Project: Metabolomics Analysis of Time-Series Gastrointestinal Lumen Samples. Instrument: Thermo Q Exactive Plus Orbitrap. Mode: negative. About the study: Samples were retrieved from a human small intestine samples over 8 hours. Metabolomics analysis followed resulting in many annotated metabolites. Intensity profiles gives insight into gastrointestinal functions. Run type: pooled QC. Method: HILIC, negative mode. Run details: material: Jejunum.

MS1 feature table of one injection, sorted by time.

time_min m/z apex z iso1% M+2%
1.75 218.995 9.9e4 - - -
1.76 82.952 4.1e5 - - -
1.76 140.984 9.9e4 - - -
1.77 422.326 1.7e5 1 32 -
1.77 272.022 1.3e5 - - -
1.78 281.027 3.9e5 1 15 -
1.78 89.023 2.6e5 - - -
1.78 228.943 1.5e5 - - -
1.78 111.007 1.5e5 - - -
1.78 172.096 1.3e5 - - -
1.79 61.987 2.1e5 - - -
1.79 267.011 1.5e5 1 8 -
1.79 173.008 5.3e5 1 7 -
1.79 239.030 3.2e5 1 11 -
1.79 99.007 1.6e5 - - -
1.79 184.060 1.5e5 - - -
1.79 186.976 1.2e5 - - -
1.79 502.083 1.2e5 1 16 -
1.79 479.007 1.1e5 1 18 -
1.79 251.990 1.1e5 1 28 36
1.79 465.102 8.9e4 1 26 -
1.80 377.068 3.8e5 1 21 5
1.80 228.008 2.9e5 - - -
1.80 242.012 1.3e5 1 17 -
1.80 216.014 9.2e4 - - -
1.80 116.005 3.3e5 - - -
1.80 89.023 2.3e5 1 6 -
1.80 266.017 2.0e5 2 28 -
1.81 287.022 1.7e5 - - -
1.81 257.077 1.4e5 1 10 -
1.81 128.992 9.3e4 - - -
1.82 89.023 2.7e5 1 5 -
1.83 159.065 5.2e5 1 8 -
1.83 103.038 4.3e5 1 4 -
1.83 112.984 3.8e5 - - -
1.83 61.987 4.1e5 - - -
1.83 144.922 4.0e5 - - -
1.84 137.034 1.4e5 - - -
1.84 115.919 6.7e5 - - -
1.84 165.018 5.7e5 1 10 -
1.84 161.044 2.8e5 1 7 -
1.84 84.007 2.0e5 - - -
1.84 121.028 1.7e5 - - -
1.85 211.082 1.8e5 - - -
1.85 140.984 1.0e5 - - -
1.86 336.079 1.0e5 1 18 -
1.87 181.049 4.2e5 1 10 -
1.87 173.019 2.6e5 1 7 -
1.87 61.987 4.4e5 - - -
1.87 89.023 3.5e5 - - -
1.88 144.922 4.9e5 - - -
1.88 112.984 4.0e5 - - -
1.88 93.044 1.9e5 1 5 -
1.88 335.076 6.1e5 - - -
1.88 305.033 1.0e5 - - -
1.88 413.162 8.5e4 - - -
1.89 134.893 1.5e5 - - -
1.89 116.927 3.2e5 - - -
1.89 61.987 4.8e5 - - -
1.89 293.066 1.5e5 1 18 -
1.89 92.926 1.2e5 - - -
1.90 220.060 1.7e5 - - -
1.91 144.922 5.1e5 - - -
1.92 131.070 1.5e5 - - -
1.92 202.964 1.2e5 - - -
1.92 229.068 8.5e4 - - -
1.93 171.026 2.0e5 1 8 -
1.93 185.961 9.8e4 - - -
1.93 215.072 1.4e5 - - -
1.93 160.997 1.1e5 - - -
1.93 134.893 1.6e5 - - -
1.93 116.927 3.3e5 - - -
1.93 193.049 1.6e5 1 11 -
1.94 89.023 4.2e5 - - -
1.95 65.013 3.0e5 - - -
1.96 185.044 2.8e5 1 10 -
1.96 89.023 3.1e5 - - -
1.98 185.066 1.4e5 - - -
1.98 122.023 1.2e5 - - -
1.99 112.984 4.3e5 - - -
1.99 132.866 4.1e5 - - -
1.99 169.832 3.3e5 - - -
1.99 113.023 8.5e4 - - -
1.99 167.835 2.8e5 - - -
1.99 447.058 2.4e5 1 21 -
1.99 171.830 1.7e5 - - -
2.00 207.029 9.4e4 - - -
2.00 247.042 1.1e5 - - -
2.01 142.997 9.1e4 - - -
2.01 116.927 3.3e5 - - -
2.01 134.893 2.2e5 - - -
2.01 245.046 1.1e5 - - -
2.01 158.081 9.5e4 - - -
2.01 93.033 8.9e4 - - -
2.02 199.060 2.2e5 1 11 -
2.02 237.076 1.2e5 - - -
2.03 209.067 5.6e5 1 9 -
2.04 134.893 2.3e5 - - -
2.04 180.032 1.1e5 - - -
2.04 239.053 8.9e4 - - -
2.04 112.984 5.0e5 - - -
2.04 92.926 1.2e5 - - -
2.04 221.901 1.0e5 - - -
2.04 155.070 8.9e4 - - -
2.05 187.060 1.5e5 1 8 -
2.05 286.038 1.3e5 - - -
2.05 144.922 5.4e5 - - -
2.05 134.893 1.8e5 - - -
2.06 171.065 1.7e5 1 10 -
2.06 98.937 1.1e5 - - -
2.07 112.984 4.9e5 - - -
2.07 261.136 3.1e5 1 14 36
2.08 227.996 6.8e5 1 9 5
2.08 271.165 6.4e5 1 15 -
2.08 116.927 3.6e5 - - -
2.08 84.007 1.8e5 - - -
2.09 144.922 5.5e5 1 2 -
2.09 117.054 3.8e5 - - -
2.09 89.023 2.7e5 - - -
2.09 110.974 2.2e5 - - -
2.09 191.055 1.0e5 - - -
2.09 89.023 3.0e5 - - -
2.09 134.893 2.2e5 - - -
2.09 180.037 1.6e5 - - -
2.10 159.028 9.0e4 - - -
2.10 225.025 8.8e4 - - -
2.12 110.974 5.9e5 - - -
2.12 171.011 3.8e5 1 9 -
2.12 211.046 1.8e5 - - -
2.12 131.033 5.6e5 1 9 -
2.14 116.927 3.2e5 - - -
2.15 117.054 5.9e5 - - -
2.15 110.974 5.6e5 - - -
2.15 134.893 1.6e5 - - -
2.15 219.086 1.1e5 - - -
2.16 112.984 3.9e5 1 3 -
2.16 116.927 2.9e5 - - -
2.16 183.005 1.6e5 - - -
2.16 172.096 1.3e5 1 11 -
2.17 340.102 1.0e5 1 14 -
2.17 187.096 8.7e4 - - -
2.17 129.018 5.0e5 - - -
2.17 147.028 2.0e5 1 7 -
2.18 119.945 9.4e4 - - -
2.19 117.054 4.3e5 - - -
2.19 433.313 2.2e5 - - -
2.19 515.303 1.1e5 - - -
2.19 153.867 1.0e5 - - -
2.21 110.974 3.4e5 - - -
2.21 134.893 3.9e5 - - -
2.22 251.011 5.3e5 2 19 -
2.22 112.984 2.4e5 - - -
2.23 134.893 4.1e5 - - -
2.23 117.054 2.6e5 - - -
2.24 129.018 4.2e5 - - -
2.24 210.024 1.2e5 - - -
2.24 186.904 8.8e4 - - -
2.25 248.921 5.0e5 - - -
2.25 116.927 2.5e5 - - -
2.25 369.027 1.7e5 1 21 -
2.25 62.984 1.0e5 - - -
2.26 161.912 3.4e5 - - -
2.26 240.901 1.5e5 - - -
2.26 204.931 8.9e4 - - -
2.26 193.034 3.2e5 - - -
2.26 223.871 2.8e5 - - -
2.26 245.894 2.7e5 - - -
2.26 398.071 1.6e5 - - -
2.26 159.885 1.3e5 - - -
2.27 248.892 2.9e5 - - -
2.27 112.984 2.2e5 - - -
2.27 241.898 1.6e5 - - -
2.27 221.873 4.0e5 - - -
2.27 89.023 2.2e5 - - -
2.27 250.891 1.3e5 - - -
2.29 275.022 1.1e5 1 17 -
2.29 227.996 3.3e5 1 9 5
2.30 258.019 1.7e5 2 23 -
2.30 288.057 1.3e5 - - -
2.30 116.024 1.2e5 - - -
2.31 136.890 1.5e5 - - -
2.31 134.893 4.6e5 - - -
2.31 116.927 2.3e5 - - -
2.31 197.067 1.8e5 - - -
2.33 447.059 1.4e5 - - -
2.33 144.065 2.0e5 1 8 -
2.33 131.033 1.4e5 - - -
2.33 214.879 8.7e4 - - -
2.33 112.984 3.1e5 - - -
2.33 194.854 1.3e5 - - -
2.34 89.023 3.0e5 - - -
2.34 196.852 1.2e5 - - -
2.35 207.050 5.6e5 1 9 -
2.35 204.980 2.8e5 1 8 5
2.35 216.980 1.7e5 1 9 -
2.35 273.006 1.6e5 - - -
2.36 144.922 5.0e5 - - -
2.36 197.021 1.0e5 - - -
2.38 377.069 1.3e5 1 24 -
2.38 119.945 1.3e5 - - -
